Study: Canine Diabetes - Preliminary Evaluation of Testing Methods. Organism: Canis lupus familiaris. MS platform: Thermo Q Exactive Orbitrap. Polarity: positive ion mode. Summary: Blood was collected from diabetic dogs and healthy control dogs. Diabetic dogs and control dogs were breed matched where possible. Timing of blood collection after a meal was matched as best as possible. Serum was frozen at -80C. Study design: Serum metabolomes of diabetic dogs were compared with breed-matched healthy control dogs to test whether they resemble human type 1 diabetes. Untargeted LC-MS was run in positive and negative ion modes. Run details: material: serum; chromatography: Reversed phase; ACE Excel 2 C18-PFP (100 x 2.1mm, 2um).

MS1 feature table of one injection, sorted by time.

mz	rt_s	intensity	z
92.503	809	2.5e5	-
109.023	810	9.0e5	-
134.530	810	1.8e5	-
357.260	810	5.7e5	1
335.278	810	4.0e5	1
352.305	810	8.7e5	1
91.008	810	2.6e5	-
279.231	811	2.2e5	-
92.503	811	1.9e5	-
89.507	812	1.0e6	-
104.107	812	7.7e5	-
279.158	812	5.0e5	-
167.033	812	2.9e5	-
299.143	812	1.9e5	-
149.023	812	2.9e5	-
298.645	812	3.1e5	-
295.647	812	8.1e5	-
296.647	812	6.8e5	-
316.659	812	4.0e5	-
268.147	812	2.4e5	2
523.799	812	2.2e5	-
524.800	813	7.5e5	-
120.025	813	7.4e5	-
84.057	813	2.1e5	-
994.679	813	2.0e5	-
478.327	813	1.9e5	1
308.278	813	7.5e5	1
515.311	813	6.9e5	2
313.234	813	4.0e5	1
291.252	813	5.2e5	1
276.652	813	2.6e5	-
318.657	813	1.2e6	2
307.149	813	6.5e5	2
297.165	813	4.1e5	2
121.023	813	3.2e5	-
771.967	813	2.2e5	2
522.798	813	2.2e5	-
524.298	813	1.4e6	1
523.299	813	4.5e5	-
525.799	813	3.8e5	2
308.672	813	2.6e5	2
298.143	814	9.9e5	-
267.646	814	8.7e5	-
89.507	814	9.2e5	-
537.307	814	2.1e5	2
538.306	814	1.9e5	2
288.641	815	2.9e5	2
280.654	815	3.9e5	2
289.641	815	7.2e5	2
199.169	815	6.3e5	1
310.154	815	2.4e5	2
301.167	815	1.7e5	2
290.638	815	2.8e5	2
544.336	816	4.4e5	1
279.231	816	3.7e5	1
444.307	816	2.8e5	-
89.507	817	1.4e6	-
92.503	817	2.5e5	-
99.014	817	1.8e5	-
247.226	818	3.0e5	1
195.993	818	6.1e5	-
89.008	818	5.4e5	-
289.130	818	4.3e5	-
269.208	818	3.0e5	1
280.144	818	2.8e5	-
89.507	819	1.4e6	-
89.008	819	6.2e5	-
104.030	819	3.3e5	-
91.008	819	2.8e5	-
108.023	820	1.8e5	-
116.524	820	3.3e5	-
89.507	820	1.4e6	-
125.986	820	2.1e5	-
140.068	820	8.0e5	1
170.096	821	6.8e5	1
303.231	821	2.1e5	1
438.297	821	4.5e5	1
89.507	821	1.2e6	-
299.257	822	1.2e6	1
81.520	822	1.3e6	-
291.637	823	2.9e5	-
291.139	824	5.5e5	-
310.655	824	9.4e5	-
301.167	824	6.8e5	-
546.344	824	1.9e5	-
550.314	824	1.1e6	-
311.653	824	3.9e5	-
239.163	824	2.1e5	-
522.037	824	1.8e5	1
548.816	824	1.8e5	-
120.025	825	5.9e5	-
541.327	825	4.1e5	2
121.023	825	2.5e5	1
309.154	825	2.4e5	2
311.151	825	1.2e6	-
288.142	825	8.6e5	-
550.815	825	6.2e5	2
549.313	825	3.7e5	2
810.987	825	2.4e5	2
301.669	825	2.1e5	2
